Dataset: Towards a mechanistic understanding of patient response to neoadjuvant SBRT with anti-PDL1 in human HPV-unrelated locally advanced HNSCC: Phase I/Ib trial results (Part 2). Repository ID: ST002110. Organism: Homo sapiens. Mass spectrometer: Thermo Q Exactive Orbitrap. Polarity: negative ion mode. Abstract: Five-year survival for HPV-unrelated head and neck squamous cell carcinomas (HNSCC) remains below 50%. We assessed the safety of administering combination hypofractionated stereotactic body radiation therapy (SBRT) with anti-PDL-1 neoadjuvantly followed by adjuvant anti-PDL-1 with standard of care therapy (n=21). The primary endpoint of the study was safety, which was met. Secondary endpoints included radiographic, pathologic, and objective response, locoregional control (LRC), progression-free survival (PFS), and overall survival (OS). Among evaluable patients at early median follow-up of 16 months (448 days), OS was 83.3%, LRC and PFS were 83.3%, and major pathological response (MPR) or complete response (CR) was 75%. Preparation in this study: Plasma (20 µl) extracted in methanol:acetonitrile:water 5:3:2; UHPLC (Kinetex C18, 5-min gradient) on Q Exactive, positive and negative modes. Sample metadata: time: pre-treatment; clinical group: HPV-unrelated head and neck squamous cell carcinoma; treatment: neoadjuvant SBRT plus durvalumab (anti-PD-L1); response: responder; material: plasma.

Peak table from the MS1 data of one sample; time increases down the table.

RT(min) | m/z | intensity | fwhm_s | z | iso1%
3.78 | 188.971 | 1.5e5 | 2 | - | -
3.78 | 172.062 | 1.5e5 | 2 | - | -
3.78 | 177.077 | 1.4e5 | 2 | - | -
3.78 | 200.093 | 1.4e5 | 2 | - | -
3.78 | 175.062 | 1.4e5 | 2 | - | -
3.78 | 188.093 | 1.4e5 | 2 | - | -
3.78 | 174.078 | 1.3e5 | 2 | - | -
3.78 | 160.934 | 1.2e5 | 1 | - | -
3.78 | 165.077 | 1.1e5 | 2 | - | -
3.78 | 133.039 | 1.1e5 | 2 | - | -
3.78 | 234.975 | 1.1e5 | 1 | - | -
3.78 | 225.089 | 1.0e5 | 2 | - | -
3.78 | 201.089 | 1.0e5 | 2 | - | -
3.78 | 198.078 | 1.0e5 | 2 | - | -
3.78 | 160.910 | 9.9e4 | 2 | - | -
3.78 | 162.066 | 9.9e4 | 2 | - | -
3.78 | 252.100 | 9.7e4 | 3 | - | -
3.78 | 240.100 | 9.2e4 | 1 | - | -
3.78 | 208.934 | 9.1e4 | 2 | - | -
3.78 | 189.077 | 9.1e4 | 2 | - | -
3.78 | 119.060 | 9.0e4 | 24 | - | -
3.78 | 210.930 | 8.9e4 | 1 | - | -
3.78 | 227.105 | 8.8e4 | 2 | - | -
3.78 | 125.899 | 8.6e4 | 3 | - | -
3.78 | 137.082 | 8.6e4 | 1 | - | -
3.78 | 185.082 | 8.3e4 | 2 | - | -
3.78 | 183.067 | 8.0e4 | 3 | - | -
3.78 | 212.094 | 7.9e4 | 3 | - | -
3.78 | 239.105 | 7.7e4 | 3 | - | -
3.78 | 99.924 | 7.7e4 | 3 | - | -
3.78 | 160.062 | 7.7e4 | 2 | - | -
3.78 | 281.249 | 7.6e4 | 9 | 1 | 27
3.78 | 192.911 | 7.6e4 | 1 | - | -
3.78 | 187.009 | 7.5e4 | 3 | - | -
3.78 | 235.973 | 7.5e4 | 1 | - | -
3.78 | 288.778 | 7.4e4 | 3 | - | -
3.78 | 204.088 | 7.2e4 | 2 | - | -
3.78 | 202.073 | 7.1e4 | 2 | - | -
3.78 | 123.066 | 7.0e4 | 1 | - | -
3.78 | 175.098 | 6.9e4 | 1 | - | -
3.78 | 158.071 | 6.7e4 | 2 | - | -
3.78 | 211.921 | 6.6e4 | 5 | - | -
3.78 | 131.070 | 6.5e4 | 3 | - | -
3.78 | 149.046 | 6.3e4 | 2 | - | -
3.78 | 176.093 | 6.2e4 | 1 | - | -
3.78 | 94.040 | 6.0e4 | 3 | - | -
3.78 | 216.088 | 6.0e4 | 2 | - | -
3.78 | 243.100 | 6.0e4 | 2 | - | -
3.78 | 201.113 | 5.6e4 | 3 | - | -
3.78 | 142.040 | 5.6e4 | 2 | - | -
3.78 | 160.050 | 5.5e4 | 3 | - | -
3.78 | 199.073 | 5.5e4 | 2 | - | -
3.78 | 214.109 | 5.4e4 | 2 | - | -
3.78 | 201.077 | 5.2e4 | 3 | - | -
3.78 | 229.084 | 5.2e4 | 2 | - | -
3.78 | 164.046 | 5.0e4 | 2 | - | -
3.78 | 191.093 | 4.9e4 | 2 | - | -
3.78 | 178.061 | 4.6e4 | 2 | - | -
3.78 | 230.104 | 4.4e4 | 1 | - | -
3.78 | 161.046 | 4.4e4 | 3 | - | -
3.78 | 180.077 | 4.3e4 | 2 | - | -
3.78 | 164.082 | 4.2e4 | 3 | - | -
3.78 | 193.072 | 4.0e4 | 3 | - | -
3.78 | 236.971 | 3.9e4 | 1 | - | -
3.78 | 248.973 | 3.9e4 | 1 | - | -
3.78 | 93.044 | 3.8e4 | 7 | - | -
3.78 | 224.094 | 3.6e4 | 2 | - | -
3.78 | 122.071 | 3.3e4 | 3 | - | -
3.78 | 174.066 | 3.1e4 | 2 | - | -
3.78 | 137.071 | 3.0e4 | 4 | - | -
3.78 | 192.077 | 2.8e4 | 4 | - | -
3.78 | 110.071 | 2.6e4 | 3 | - | -
3.78 | 290.776 | 2.4e4 | 4 | - | -
3.78 | 176.082 | 2.2e4 | 2 | - | -
3.78 | 221.081 | 2.0e4 | 3 | - | -
3.78 | 733.550 | 1.8e4 | 2 | - | -
3.78 | 144.056 | 1.4e5 | 3 | 1 | 19
3.78 | 171.102 | 1.3e5 | 5 | - | -
3.78 | 241.144 | 1.2e5 | 2 | - | -
3.78 | 165.018 | 1.0e5 | 3 | - | -
3.78 | 295.807 | 9.6e4 | 3 | - | -
3.78 | 253.809 | 8.9e4 | 3 | - | -
3.78 | 81.044 | 8.5e4 | 2 | - | -
3.78 | 174.953 | 8.5e4 | 4 | - | -
3.78 | 240.160 | 7.0e4 | 2 | - | -
3.78 | 215.128 | 6.8e4 | 2 | - | -
3.78 | 171.946 | 6.0e4 | 2 | - | -
3.78 | 229.144 | 5.8e4 | 3 | - | -
3.78 | 145.086 | 4.1e4 | 5 | - | -
3.78 | 144.976 | 4.1e4 | 4 | - | -
3.78 | 142.980 | 3.4e4 | 2 | - | -
3.78 | 234.920 | 3.0e4 | 4 | - | -
3.78 | 88.039 | 2.8e4 | 5 | - | -
3.78 | 199.097 | 2.6e4 | 2 | - | -
3.78 | 227.128 | 2.5e4 | 2 | - | -
3.78 | 279.233 | 2.4e4 | 6 | - | -
3.78 | 299.803 | 2.4e4 | 3 | - | -
3.78 | 189.112 | 2.4e4 | 5 | - | -
3.78 | 245.139 | 2.3e4 | 5 | - | -
3.78 | 273.171 | 2.3e4 | 4 | - | -
3.78 | 241.217 | 2.2e4 | 10 | - | -
3.78 | 257.139 | 2.2e4 | 4 | - | -
3.78 | 243.123 | 1.9e4 | 5 | - | -
3.78 | 229.108 | 1.7e4 | 7 | - | -
3.78 | 151.039 | 1.7e4 | 12 | - | -
3.79 | 242.176 | 1.7e5 | 3 | - | -
3.79 | 243.160 | 1.1e5 | 2 | - | -
3.79 | 146.023 | 4.2e4 | 28 | - | -
3.79 | 185.117 | 3.7e4 | 5 | - | -
3.79 | 166.061 | 3.6e4 | 3 | - | -
3.79 | 269.176 | 3.4e4 | 2 | - | -
3.79 | 290.903 | 3.1e4 | 4 | - | -
3.79 | 259.155 | 2.4e4 | 4 | - | -
3.79 | 287.186 | 1.8e4 | 4 | - | -
3.80 | 285.207 | 4.3e4 | 3 | - | -
3.80 | 199.133 | 2.9e4 | 3 | - | -
3.80 | 73.028 | 1.1e5 | 15 | - | -
3.80 | 283.192 | 1.1e5 | 2 | - | -
3.80 | 282.207 | 1.0e5 | 2 | - | -
3.80 | 173.117 | 9.6e4 | 4 | - | -
3.80 | 187.133 | 9.2e4 | 4 | - | -
3.80 | 347.003 | 8.3e4 | 16 | - | -
3.80 | 156.996 | 5.8e4 | 4 | - | -
3.80 | 231.123 | 5.3e4 | 9 | - | -
3.80 | 540.331 | 5.0e4 | 6 | - | -
3.80 | 130.086 | 3.8e4 | 5 | - | -
3.80 | 293.176 | 3.7e4 | 2 | - | -
3.80 | 227.201 | 3.6e4 | 13 | - | -
3.80 | 98.954 | 3.5e4 | 4 | - | -
3.80 | 174.991 | 3.3e4 | 2 | - | -
3.80 | 213.149 | 3.0e4 | 3 | - | -
3.80 | 116.070 | 2.9e4 | 6 | - | -
3.80 | 160.976 | 2.9e4 | 2 | - | -
3.80 | 156.000 | 2.8e4 | 10 | - | -
3.80 | 253.217 | 2.7e4 | 10 | - | -
3.80 | 359.171 | 2.6e4 | 6 | - | -
3.80 | 229.180 | 2.5e4 | 6 | - | -
3.80 | 171.047 | 2.2e4 | 13 | - | -
3.80 | 292.900 | 2.1e4 | 4 | - | -
3.80 | 329.288 | 2.1e4 | 2 | - | -
3.80 | 308.956 | 2.0e4 | 9 | - | -
3.80 | 177.948 | 1.9e4 | 4 | - | -
3.80 | 97.974 | 1.7e4 | 2 | - | -
3.81 | 348.001 | 1.3e5 | 20 | - | -
3.81 | 236.916 | 1.2e5 | 4 | - | -
3.81 | 201.149 | 5.3e4 | 5 | - | -
3.81 | 306.960 | 5.1e4 | 10 | - | -
3.81 | 196.885 | 4.8e4 | 5 | - | -
3.81 | 164.888 | 4.0e4 | 5 | - | -
3.81 | 526.315 | 3.5e4 | 6 | - | -
3.81 | 246.939 | 3.2e4 | 9 | - | -
3.81 | 162.888 | 3.1e4 | 4 | - | -
3.81 | 136.990 | 2.2e4 | 5 | - | -
3.81 | 118.941 | 2.0e4 | 5 | - | -
3.81 | 164.010 | 1.3e4 | 25 | - | -
3.82 | 285.989 | 2.3e4 | 5 | - | -
3.82 | 157.122 | 2.2e5 | 18 | 1 | 11
3.82 | 217.144 | 3.6e4 | 6 | - | -
3.82 | 201.904 | 3.3e4 | 7 | - | -
3.82 | 215.165 | 3.2e4 | 4 | - | -
3.82 | 172.997 | 2.7e4 | 3 | - | -
3.82 | 200.903 | 2.0e4 | 10 | - | -
3.82 | 237.915 | 1.9e4 | 4 | - | -
3.82 | 66.009 | 1.1e4 | 4 | - | -
3.83 | 176.948 | 1.7e5 | 4 | - | -
3.83 | 76.969 | 1.4e5 | 16 | - | -
3.83 | 568.362 | 1.1e5 | 7 | 1 | 31
3.83 | 221.121 | 1.0e5 | 18 | - | -
3.83 | 299.099 | 8.9e4 | 13 | - | -
3.83 | 95.979 | 8.5e4 | 26 | - | -
3.83 | 580.326 | 5.8e4 | 5 | 1 | 25
3.83 | 231.160 | 5.3e4 | 4 | - | -
3.83 | 204.903 | 4.9e4 | 11 | - | -
3.83 | 376.226 | 4.1e4 | 6 | - | -
3.83 | 271.228 | 4.0e4 | 6 | - | -
3.83 | 202.902 | 3.8e4 | 5 | - | -
3.83 | 352.856 | 3.1e4 | 4 | - | -
3.83 | 348.997 | 3.0e4 | 11 | - | -
3.83 | 199.170 | 2.9e4 | 13 | - | -
3.83 | 245.175 | 2.8e4 | 5 | - | -
3.83 | 243.196 | 2.6e4 | 5 | - | -
3.83 | 763.560 | 2.4e4 | 5 | - | -
3.83 | 239.911 | 2.2e4 | 4 | - | -
3.83 | 259.191 | 2.1e4 | 4 | - | -
3.83 | 93.000 | 2.0e4 | 7 | - | -
3.83 | 203.904 | 1.7e4 | 14 | - | -
3.83 | 542.310 | 1.6e4 | 2 | - | -
3.83 | 112.003 | 1.1e4 | 2 | - | -
3.84 | 158.892 | 2.2e5 | 4 | - | -
3.84 | 582.378 | 1.4e5 | 6 | 1 | 27
3.84 | 178.944 | 1.2e5 | 6 | - | -
3.84 | 238.911 | 1.1e5 | 4 | - | -
3.84 | 199.896 | 9.2e4 | 3 | - | -
3.84 | 171.138 | 8.8e4 | 7 | - | -
3.84 | 278.870 | 7.5e4 | 3 | - | -
3.84 | 277.874 | 6.4e4 | 4 | - | -
3.84 | 307.958 | 4.0e4 | 7 | - | -
3.84 | 161.099 | 3.9e4 | 10 | - | -
3.84 | 240.907 | 3.3e4 | 6 | - | -
3.84 | 299.044 | 3.1e4 | 10 | - | -
3.84 | 240.076 | 3.0e4 | 10 | - | -
3.84 | 585.360 | 2.7e4 | 5 | - | -
3.84 | 287.223 | 2.7e4 | 4 | - | -
3.84 | 346.055 | 2.6e4 | 11 | - | -
3.84 | 161.889 | 2.4e4 | 4 | - | -
3.84 | 356.847 | 2.3e4 | 2 | - | -
3.84 | 818.554 | 2.2e4 | 4 | - | -
3.84 | 273.207 | 2.1e4 | 5 | - | -
3.84 | 269.212 | 1.9e4 | 6 | - | -
3.84 | 99.970 | 1.9e4 | 5 | - | -
3.84 | 163.889 | 1.7e4 | 4 | - | -
3.84 | 179.944 | 1.7e4 | 3 | - | -
3.84 | 380.257 | 1.6e4 | 8 | - | -
3.84 | 262.818 | 1.5e4 | 14 | - | -
3.84 | 248.973 | 1.5e4 | 3 | - | -
3.84 | 238.870 | 7.5e4 | 25 | - | -
3.84 | 256.846 | 1.6e4 | 25 | - | -
3.84 | 149.082 | 1.2e4 | 5 | - | -
3.84 | 217.071 | 1.1e4 | 2 | - | -
3.85 | 215.009 | 1.1e5 | 11 | 1 | 13
3.85 | 171.019 | 3.5e4 | 22 | - | -
3.85 | 162.019 | 1.8e4 | 21 | - | -
3.86 | 820.568 | 2.1e4 | 6 | - | -
3.86 | 437.267 | 1.4e4 | 4 | - | -
3.86 | 147.019 | 1.1e4 | 2 | - | -
3.86 | 200.892 | 1.8e5 | 5 | - | -
3.86 | 378.241 | 1.6e5 | 5 | 1 | 20
3.86 | 240.870 | 1.2e5 | 22 | - | -
3.86 | 584.357 | 7.7e4 | 5 | - | -
3.86 | 129.018 | 6.5e4 | 13 | - | -
3.86 | 147.029 | 5.3e4 | 10 | - | -
3.86 | 133.013 | 4.3e4 | 11 | - | -
3.86 | 201.892 | 2.9e4 | 5 | - | -
3.86 | 138.018 | 2.4e4 | 9 | - | -
3.86 | 316.890 | 2.0e4 | 12 | - | -
3.86 | 293.943 | 1.4e4 | 5 | - | -
3.86 | 146.054 | 1.3e4 | 2 | - | -
3.86 | 222.124 | 1.2e4 | 3 | - | -
3.86 | 176.082 | 1.1e4 | 3 | - | -
3.86 | 590.345 | 1.0e4 | 3 | - | -
3.87 | 234.872 | 7.1e4 | 25 | - | -
3.87 | 236.870 | 4.9e4 | 14 | - | -
3.87 | 239.871 | 4.4e4 | 22 | - | -
3.87 | 241.074 | 2.6e4 | 15 | - | -
3.87 | 299.958 | 2.3e4 | 13 | - | -
3.87 | 80.010 | 1.4e4 | 20 | - | -
3.87 | 118.997 | 1.1e4 | 10 | - | -
3.88 | 116.932 | 1.7e5 | 7 | - | -
3.88 | 173.008 | 1.0e5 | 13 | - | -
3.88 | 237.871 | 8.4e4 | 25 | - | -
3.88 | 85.028 | 5.1e4 | 28 | - | -
3.88 | 242.872 | 4.6e4 | 22 | - | -
3.88 | 118.898 | 2.8e4 | 10 | - | -
3.88 | 185.154 | 2.4e4 | 9 | - | -
3.88 | 171.910 | 2.2e4 | 7 | - | -
3.88 | 240.081 | 1.7e4 | 10 | - | -
3.88 | 414.887 | 1.3e4 | 8 | - | -
3.88 | 309.856 | 1.0e4 | 6 | - | -
3.88 | 340.796 | 2.0e4 | 12 | - | -
3.88 | 337.796 | 1.4e4 | 12 | - | -
3.88 | 334.797 | 1.2e4 | 10 | - | -
3.88 | 248.934 | 8.6e3 | 3 | - | -
3.89 | 111.007 | 2.1e5 | 13 | - | -
3.89 | 176.935 | 1.7e4 | 10 | - | -
3.90 | 181.013 | 1.2e4 | 5 | - | -
3.90 | 264.952 | 1.1e4 | 12 | - | -
3.90 | 167.019 | 1.1e4 | 8 | - | -
3.90 | 178.883 | 1.0e4 | 5 | - | -
3.90 | 143.914 | 2.7e4 | 9 | - | -
3.90 | 84.020 | 1.4e4 | 2 | - | -
3.91 | 312.927 | 2.2e4 | 17 | - | -
3.91 | 306.857 | 9.3e3 | 4 | - | -
3.91 | 152.885 | 9.0e3 | 4 | - | -
3.92 | 78.958 | 1.4e5 | 15 | - | -
3.92 | 196.894 | 4.8e4 | 10 | - | -
3.92 | 218.852 | 2.3e4 | 10 | - | -
3.92 | 202.928 | 2.2e4 | 12 | - | -
3.92 | 149.060 | 1.0e4 | 5 | - | -
3.92 | 198.953 | 9.2e3 | 5 | - | -
3.92 | 116.078 | 9.2e3 | 5 | - | -
3.93 | 185.954 | 2.1e4 | 8 | - | -
3.93 | 66.010 | 1.6e4 | 12 | - | -
3.93 | 98.965 | 1.6e4 | 10 | - | -
3.93 | 112.011 | 1.2e4 | 11 | - | -
3.93 | 142.978 | 1.1e4 | 7 | - | -
3.93 | 166.890 | 9.2e3 | 3 | - | -
3.93 | 239.104 | 8.4e3 | 4 | - | -
3.93 | 138.889 | 6.5e4 | 12 | - | -
3.93 | 426.022 | 3.4e4 | 32 | - | -
3.93 | 338.795 | 1.4e4 | 12 | - | -
3.93 | 372.970 | 1.2e4 | 5 | - | -
3.93 | 318.899 | 9.9e3 | 4 | - | -
3.93 | 182.959 | 9.6e3 | 5 | - | -
3.93 | 412.886 | 7.7e3 | 4 | - | -
3.94 | 184.954 | 1.6e5 | 9 | - | -
3.94 | 290.945 | 1.2e5 | 9 | 1 | 13
3.94 | 217.853 | 9.0e4 | 11 | - | -
3.94 | 294.993 | 5.5e4 | 9 | - | -
3.94 | 234.819 | 3.9e4 | 5 | - | -
3.94 | 93.027 | 3.8e4 | 25 | - | -
3.94 | 292.837 | 3.7e4 | 6 | - | -
3.94 | 140.964 | 3.2e4 | 7 | - | -
3.94 | 158.949 | 1.1e4 | 13 | - | -
3.94 | 372.808 | 1.1e4 | 5 | - | -
3.94 | 279.233 | 1.1e4 | 4 | - | -
3.94 | 140.001 | 9.4e3 | 6 | - | -
3.94 | 180.841 | 9.3e3 | 6 | - | -
3.95 | 285.083 | 9.4e4 | 18 | - | -
3.95 | 156.959 | 2.4e4 | 10 | - | -
3.95 | 293.997 | 1.8e4 | 8 | - | -
3.95 | 210.925 | 1.3e4 | 20 | - | -
3.95 | 259.819 | 8.9e3 | 6 | - | -
3.95 | 244.939 | 5.6e4 | 10 | - | -
3.95 | 214.859 | 4.1e4 | 11 | - | -
3.95 | 316.779 | 1.9e4 | 5 | - | -
3.95 | 273.942 | 1.6e4 | 9 | - | -
3.95 | 411.887 | 9.9e3 | 3 | - | -
3.96 | 117.003 | 1.8e4 | 17 | - | -
3.96 | 103.029 | 1.4e4 | 11 | - | -
3.97 | 124.058 | 1.3e4 | 22 | - | -
3.97 | 199.850 | 9.8e3 | 8 | - | -
3.98 | 200.949 | 3.4e4 | 11 | - | -
3.98 | 329.030 | 3.0e4 | 26 | - | -
3.98 | 93.021 | 9.3e3 | 8 | - | -
3.99 | 158.892 | 2.2e5 | 19 | - | -
3.99 | 161.912 | 1.7e4 | 12 | - | -
3.99 | 236.817 | 1.4e4 | 4 | - | -
3.99 | 237.089 | 1.0e4 | 7 | - | -
3.99 | 200.858 | 1.0e4 | 6 | - | -
3.99 | 346.993 | 3.8e4 | 26 | - | -
3.99 | 207.105 | 2.7e4 | 22 | - | -
3.99 | 232.978 | 1.5e4 | 21 | - | -
3.99 | 190.888 | 1.4e4 | 19 | - | -
3.99 | 442.016 | 9.2e3 | 4 | - | -
4.00 | 149.071 | 1.0e4 | 2 | - | -
4.00 | 147.019 | 9.7e3 | 9 | - | -
4.02 | 155.035 | 1.2e4 | 7 | - | -
4.02 | 108.038 | 1.1e4 | 11 | - | -
4.02 | 273.023 | 1.1e4 | 10 | - | -
4.02 | 132.038 | 8.6e3 | 5 | - | -
4.02 | 295.807 | 8.2e3 | 3 | - | -
4.02 | 160.070 | 7.9e3 | 3 | - | -
4.02 | 144.110 | 7.9e3 | 3 | - | -
4.02 | 100.984 | 7.4e4 | 23 | - | -
4.02 | 96.976 | 3.6e4 | 24 | - | -
4.02 | 174.946 | 3.3e4 | 32 | - | -
4.02 | 505.988 | 2.6e4 | 23 | - | -
4.02 | 96.983 | 1.4e4 | 24 | - | -
4.02 | 94.971 | 8.5e3 | 4 | - | -
4.02 | 111.044 | 8.3e3 | 4 | - | -
4.02 | 183.102 | 8.2e3 | 4 | - | -
4.03 | 101.974 | 7.9e3 | 6 | - | -
4.04 | 176.894 | 1.0e4 | 4 | - | -
4.05 | 192.911 | 5.7e4 | 16 | - | -
4.05 | 434.724 | 1.6e4 | 24 | - | -
4.05 | 217.072 | 1.1e4 | 17 | - | -
4.05 | 200.910 | 9.0e3 | 7 | - | -
4.05 | 176.057 | 8.0e3 | 3 | - | -
4.06 | 195.905 | 1.7e5 | 17 | - | -
4.06 | 156.920 | 4.5e4 | 26 | - | -
4.06 | 272.883 | 7.4e4 | 16 | - | -
4.06 | 182.988 | 3.2e4 | 21 | - | -
4.06 | 178.972 | 1.5e4 | 19 | - | -
4.06 | 273.883 | 1.5e4 | 18 | - | -
4.06 | 230.104 | 1.1e4 | 9 | - | -
4.06 | 158.054 | 1.0e4 | 3 | - | -
4.06 | 163.050 | 7.4e3 | 4 | - | -
4.07 | 181.008 | 2.6e4 | 9 | - | -
4.07 | 259.007 | 2.1e4 | 12 | - | -
4.07 | 295.004 | 1.9e4 | 9 | - | -
4.07 | 119.043 | 1.6e4 | 21 | - | -
4.07 | 160.062 | 1.3e4 | 15 | - | -
4.07 | 172.051 | 1.2e4 | 16 | - | -
4.07 | 144.974 | 1.1e4 | 5 | - | -
4.07 | 116.078 | 1.0e4 | 4 | - | -
4.07 | 184.874 | 9.7e3 | 10 | - | -
4.08 | 74.960 | 3.0e4 | 16 | - | -
4.08 | 129.044 | 1.5e4 | 23 | - | -
4.08 | 210.078 | 1.3e4 | 17 | - | -
4.08 | 76.957 | 1.3e4 | 16 | - | -
4.08 | 246.981 | 1.2e4 | 5 | - | -
4.08 | 99.005 | 1.3e5 | 20 | - | -
4.08 | 213.001 | 1.2e5 | 16 | - | -
4.08 | 102.955 | 7.7e4 | 12 | - | -
4.08 | 166.993 | 4.9e4 | 8 | - | -
4.08 | 138.909 | 4.0e4 | 17 | - | -
4.08 | 116.971 | 3.1e4 | 12 | - | -
4.08 | 204.970 | 2.8e4 | 8 | - | -
4.08 | 190.073 | 2.4e4 | 13 | - | -
4.08 | 178.902 | 2.3e4 | 8 | - | -
4.08 | 180.925 | 2.1e4 | 7 | - | -
4.08 | 270.960 | 2.0e4 | 11 | - | -
4.08 | 220.913 | 1.9e4 | 9 | - | -
4.08 | 118.950 | 1.9e4 | 17 | - | -
4.08 | 228.931 | 1.5e4 | 6 | - | -
4.08 | 164.977 | 1.2e4 | 8 | - | -
4.08 | 142.995 | 9.7e3 | 6 | - | -
4.08 | 222.936 | 9.6e3 | 10 | - | -
4.08 | 272.957 | 9.6e3 | 5 | - | -
4.08 | 110.969 | 9.0e3 | 5 | - | -
